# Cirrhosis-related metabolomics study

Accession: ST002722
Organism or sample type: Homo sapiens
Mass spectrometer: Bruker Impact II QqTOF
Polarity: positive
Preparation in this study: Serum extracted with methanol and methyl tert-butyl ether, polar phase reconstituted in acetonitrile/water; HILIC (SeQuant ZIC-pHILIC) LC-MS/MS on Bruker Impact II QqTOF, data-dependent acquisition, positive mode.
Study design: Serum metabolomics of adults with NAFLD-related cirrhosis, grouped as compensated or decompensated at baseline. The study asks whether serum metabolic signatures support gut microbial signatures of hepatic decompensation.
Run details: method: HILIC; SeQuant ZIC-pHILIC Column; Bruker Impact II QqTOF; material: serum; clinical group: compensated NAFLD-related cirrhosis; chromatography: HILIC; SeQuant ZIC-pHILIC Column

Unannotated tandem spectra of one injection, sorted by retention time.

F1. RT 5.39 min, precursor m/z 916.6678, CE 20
87.044|10,89.060|28,103.076|18,133.087|11,147.100|11,177.110|10,191.127|9,414.305|8,432.313|28,433.312|10,450.322|100,451.328|26,466.202|8,467.349|36,468.308|10,468.353|14,899.637|52,900.634|30,901.643|12

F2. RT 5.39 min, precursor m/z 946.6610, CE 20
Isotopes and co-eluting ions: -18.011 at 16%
496.341|100,497.344|26,498.348|5

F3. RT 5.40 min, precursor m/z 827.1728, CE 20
73.029|15,85.065|13,87.045|20,87.080|24,89.060|100,99.081|11,101.060|18,101.096|19,103.076|63,115.112|12,117.091|17,129.089|23,133.085|78,145.121|27,147.100|55,149.069|17,159.138|15,161.114|17,177.111|36,191.126|25,205.142|20,228.032|11,249.171|12,376.098|74,377.102|16,496.343|12,824.577|15,824.771|15,827.176|19

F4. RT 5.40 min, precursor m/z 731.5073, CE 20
73.029|15,73.065|12,87.045|17,87.081|20,89.060|100,101.060|13,101.097|19,103.076|56,115.112|10,117.090|16,129.089|15,131.106|9,133.085|71,145.121|16,147.100|40,159.137|9,161.115|11,177.110|29,184.072|14,191.127|17,205.141|10,235.154|12,337.225|9,351.239|10

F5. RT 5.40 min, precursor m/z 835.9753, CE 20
73.028|21,73.065|18,87.045|19,87.081|25,89.060|100,101.060|26,101.096|30,103.076|63,115.112|17,117.091|14,129.090|27,131.105|26,133.084|76,145.121|15,147.100|58,159.136|18,161.115|23,177.109|31,191.126|44,205.142|15,235.154|22,832.980|13,833.177|14,833.371|17,833.579|21,835.980|24

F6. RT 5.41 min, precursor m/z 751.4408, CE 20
73.029|5,85.064|4,87.044|8,87.081|8,89.060|37,101.060|6,101.096|8,103.076|19,115.112|5,117.090|5,129.089|5,131.106|6,133.084|40,145.121|5,147.099|15,177.111|13,191.127|14,205.142|5,249.170|4,299.141|7,301.119|100,302.123|16,751.438|7

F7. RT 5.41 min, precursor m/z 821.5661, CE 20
73.065|17,85.066|10,87.045|22,87.081|28,89.060|100,101.060|17,101.096|17,103.075|52,115.112|10,117.092|15,129.090|22,131.105|16,133.085|76,145.120|19,147.099|40,149.068|13,161.116|13,177.110|29,191.127|31,205.142|16,235.153|13,376.099|45,520.339|19,521.343|9,522.357|10,818.566|17,818.768|10,818.960|9,819.170|13,819.236|10,821.571|31

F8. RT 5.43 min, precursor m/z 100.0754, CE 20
100.076|100

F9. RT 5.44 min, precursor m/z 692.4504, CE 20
73.065|5,87.044|8,87.081|9,89.060|59,101.060|12,101.097|7,103.076|24,115.110|6,117.091|5,129.064|7,129.089|6,130.049|10,131.106|6,133.085|29,147.100|18,161.115|8,177.111|18,191.127|13,205.141|7,226.106|5,235.154|6,243.133|100,244.137|13,245.149|16,246.150|5,414.301|11,432.311|5,450.317|6,692.448|7

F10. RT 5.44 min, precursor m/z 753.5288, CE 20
73.029|10,73.065|10,85.065|10,87.044|20,87.081|20,89.060|100,101.060|16,101.097|14,103.076|46,115.112|10,117.090|12,129.090|12,131.105|12,133.085|74,143.105|6,145.122|12,147.099|37,159.136|13,161.115|10,177.110|26,184.072|28,189.148|6,191.127|27,205.143|12,221.139|7,235.153|9,301.120|70,302.124|33,337.224|7,750.698|8,750.855|7,751.034|6,751.192|7,751.444|10,751.525|6,753.524|11

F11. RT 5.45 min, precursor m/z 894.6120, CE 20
87.080|9,89.060|25,101.060|5,101.097|7,103.076|18,117.091|6,131.106|7,133.084|19,145.119|5,147.100|16,159.137|7,177.111|7,191.127|10,205.141|5,414.302|44,415.295|5,432.313|64,433.314|9,450.323|100,451.327|7,891.619|5,892.020|6

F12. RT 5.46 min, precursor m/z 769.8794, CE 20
73.029|8,73.064|9,87.044|13,87.081|22,89.060|100,99.081|7,101.060|13,101.096|11,103.076|58,115.112|9,117.090|12,129.089|15,131.105|8,133.085|73,145.121|13,147.100|48,159.136|10,161.115|11,177.110|32,184.071|12,191.126|29,205.143|11,221.136|6,235.153|8,249.171|7,301.119|10,319.129|10,767.539|8,767.703|11,767.863|7,768.033|13,768.201|9,768.366|8,769.871|7

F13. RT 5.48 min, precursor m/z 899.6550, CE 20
87.081|5,89.060|14,101.060|5,101.097|4,103.076|7,117.090|4,133.085|13,147.100|8,177.112|4,191.126|6,414.302|44,415.304|12,432.313|81,433.316|25,450.323|100,451.326|30,452.328|4,897.619|6

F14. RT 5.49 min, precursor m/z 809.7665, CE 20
73.029|8,73.065|12,85.065|14,87.045|20,87.081|23,89.060|100,101.060|24,101.096|31,103.076|51,115.076|8,115.111|16,117.091|22,129.089|17,131.106|13,133.084|96,143.106|12,145.121|25,147.100|43,159.136|15,161.115|14,173.115|8,177.110|30,184.072|92,189.148|11,191.127|32,205.142|26,235.154|13,249.168|8,301.120|15,496.341|15,806.568|21,806.756|10,807.230|10,807.566|46,809.755|13

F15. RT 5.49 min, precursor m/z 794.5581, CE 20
73.064|13,85.064|12,87.044|21,87.080|21,89.060|100,101.059|22,101.096|22,103.076|52,115.112|10,117.091|19,129.090|17,131.107|10,133.085|71,143.104|7,145.121|18,147.100|39,159.136|14,161.116|11,177.111|34,184.072|14,191.127|32,203.163|9,205.144|16,235.155|9,279.180|7,496.341|30,497.343|16,791.962|8,792.152|10,792.218|10,792.357|14,792.390|13,792.547|12,794.556|11

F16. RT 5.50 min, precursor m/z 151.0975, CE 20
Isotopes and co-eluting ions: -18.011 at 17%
86.060|46,122.096|43,136.037|100,136.074|69

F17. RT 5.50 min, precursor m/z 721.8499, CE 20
73.029|10,73.064|15,85.065|10,87.044|15,87.081|22,89.060|100,90.063|7,101.060|16,101.097|11,103.076|57,117.091|11,129.090|13,131.105|13,133.084|85,143.104|9,145.120|14,147.100|44,159.137|13,161.115|12,177.110|22,191.127|32,205.142|13,235.153|7,249.170|8,719.335|10,719.501|9,719.644|7,721.839|7

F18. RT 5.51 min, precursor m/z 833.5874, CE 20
73.065|12,85.065|9,87.044|19,87.081|30,89.060|92,101.060|22,101.097|20,103.076|50,115.111|18,117.090|20,129.089|17,131.105|19,133.085|100,143.105|11,145.121|21,147.100|52,159.137|18,161.115|14,177.110|35,184.072|15,191.127|30,205.143|20,235.154|14,249.170|9,520.341|11,830.571|11,830.961|11,831.253|9,831.568|11

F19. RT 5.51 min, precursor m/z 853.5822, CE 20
73.029|15,73.065|13,87.044|15,87.080|21,89.060|100,101.060|18,101.097|19,103.076|48,115.112|18,117.090|16,129.090|18,131.105|22,133.085|83,145.121|19,147.099|47,159.136|24,161.116|11,177.111|31,191.126|23,205.142|18,235.153|14,850.594|21,850.795|17,850.984|21,851.083|11,851.183|15,851.385|12,853.593|33

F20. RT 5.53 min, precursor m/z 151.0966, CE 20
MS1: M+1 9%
86.060|75,92.050|57,108.045|58,110.062|46,121.088|49,136.038|73,136.075|100

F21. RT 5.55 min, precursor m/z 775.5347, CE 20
73.029|10,73.065|11,85.065|8,87.044|15,87.080|21,89.060|100,99.080|9,101.060|17,101.097|20,103.076|50,115.111|11,117.090|12,129.090|18,131.105|16,133.085|88,145.121|22,147.100|43,159.135|18,161.115|14,177.110|32,184.071|10,189.145|7,191.127|31,205.143|18,235.154|8,249.170|7,279.180|7,313.156|6,772.534|10,772.702|7,772.863|11,773.040|14,775.538|10

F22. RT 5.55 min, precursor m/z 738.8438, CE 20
73.029|9,73.065|12,85.065|11,87.044|25,87.081|16,89.060|100,90.063|6,101.061|22,101.096|18,103.076|50,115.111|12,117.090|12,129.090|17,131.068|7,131.105|10,133.085|73,134.087|8,143.104|6,145.121|15,147.100|40,159.137|16,161.117|9,177.110|26,191.127|23,203.163|6,205.142|12,221.138|7,235.155|10,249.173|8,736.351|6,736.518|11,736.682|7,736.850|5,738.855|7

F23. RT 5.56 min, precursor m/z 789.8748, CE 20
73.029|9,73.065|13,85.066|10,87.044|14,87.081|19,89.060|100,99.080|9,101.060|25,101.097|24,103.076|53,115.112|16,117.090|19,129.089|11,131.105|14,133.085|73,143.105|9,145.120|13,147.100|52,159.135|13,161.116|9,175.131|8,177.110|29,184.072|43,191.126|22,205.142|20,221.136|8,235.156|8,249.169|11,496.343|7,786.550|9,786.600|18,787.218|8,787.382|13,787.603|48,787.712|8,788.051|9

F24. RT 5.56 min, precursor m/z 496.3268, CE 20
104.108|52,184.072|100,185.075|5,478.331|5

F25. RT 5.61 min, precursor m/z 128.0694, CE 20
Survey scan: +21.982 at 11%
84.045|100

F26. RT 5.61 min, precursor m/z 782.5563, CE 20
73.029|10,73.065|11,85.065|11,87.043|11,87.081|14,89.060|65,101.060|9,101.097|13,103.076|39,117.090|15,129.090|13,131.106|12,133.085|55,145.122|12,147.099|37,159.137|8,161.115|10,177.111|23,184.071|100,189.148|7,191.126|18,221.137|9,235.151|9,496.344|16,520.340|57,521.342|18,522.359|29,780.549|16

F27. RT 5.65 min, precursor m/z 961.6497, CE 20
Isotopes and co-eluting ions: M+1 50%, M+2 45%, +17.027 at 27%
496.341|100,497.345|29,498.346|4,961.651|9

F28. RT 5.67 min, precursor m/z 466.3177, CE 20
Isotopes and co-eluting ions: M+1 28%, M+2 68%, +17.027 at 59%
76.040|8,86.097|7,104.108|89,105.110|4,158.080|8,184.072|100,185.076|4,227.143|4,319.244|8,337.253|28,338.259|7,412.285|93,413.289|21,414.299|13,430.296|65,431.300|18,432.311|7,448.308|28,449.309|7,450.304|9,466.320|26

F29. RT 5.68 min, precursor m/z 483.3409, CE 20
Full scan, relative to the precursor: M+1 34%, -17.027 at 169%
76.040|5,86.097|7,104.107|100,105.111|5,158.079|4,184.071|74,185.074|5,319.242|5,337.253|26,338.258|7,340.293|7,341.306|18,342.310|6,412.286|92,413.288|27,414.293|4,430.296|58,431.300|15,448.307|25,449.310|8,464.313|7,466.317|92,467.321|29,468.323|4,481.314|6,481.347|9

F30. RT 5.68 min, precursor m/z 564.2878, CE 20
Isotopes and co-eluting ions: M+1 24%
89.060|26,104.108|24,133.084|39,177.110|26,184.071|26,371.228|100,372.232|15,564.287|90

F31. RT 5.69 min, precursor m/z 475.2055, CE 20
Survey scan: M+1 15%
95.085|8,98.985|7,120.080|21,162.089|29,173.019|5,203.178|5,263.237|5,269.230|5,287.236|8,306.279|6,313.154|9,337.274|100,338.278|8,355.167|41,356.171|8,361.276|11,391.169|7,441.240|5,460.281|19,475.209|17

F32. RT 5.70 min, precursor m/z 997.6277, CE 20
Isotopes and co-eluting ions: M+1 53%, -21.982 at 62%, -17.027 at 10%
494.325|5,496.342|100,497.345|26,498.347|7,520.341|54,521.344|16,522.356|22,523.362|6,524.373|10,544.344|6,993.679|9,994.682|13,995.682|5,997.629|13

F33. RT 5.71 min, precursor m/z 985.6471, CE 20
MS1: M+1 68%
496.341|16,520.340|100,521.344|25,522.355|48,523.358|13,524.370|25,525.369|4,985.645|9

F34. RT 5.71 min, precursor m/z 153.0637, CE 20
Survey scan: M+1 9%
108.046|21,110.061|30,136.074|40,153.064|100

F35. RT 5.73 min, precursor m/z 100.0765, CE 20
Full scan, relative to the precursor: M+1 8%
82.065|11,83.074|22,100.076|100

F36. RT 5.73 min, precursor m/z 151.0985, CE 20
121.088|36,136.075|100

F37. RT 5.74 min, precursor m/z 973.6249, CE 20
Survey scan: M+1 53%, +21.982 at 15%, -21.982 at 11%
494.323|4,496.341|100,497.345|26,520.341|15,521.342|7,522.354|8,524.373|6,973.628|6

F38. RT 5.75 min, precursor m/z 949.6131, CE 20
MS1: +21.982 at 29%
482.328|7,494.326|7,496.341|100,497.344|32,498.347|6,520.343|5

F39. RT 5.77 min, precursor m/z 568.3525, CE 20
104.108|100,184.072|100,185.074|8,356.296|8,357.279|6,550.335|8,566.296|6

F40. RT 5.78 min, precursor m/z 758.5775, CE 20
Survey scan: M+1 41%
87.045|4,89.060|12,103.077|5,133.084|9,147.101|6,184.072|70,496.341|5,756.555|6,758.571|100
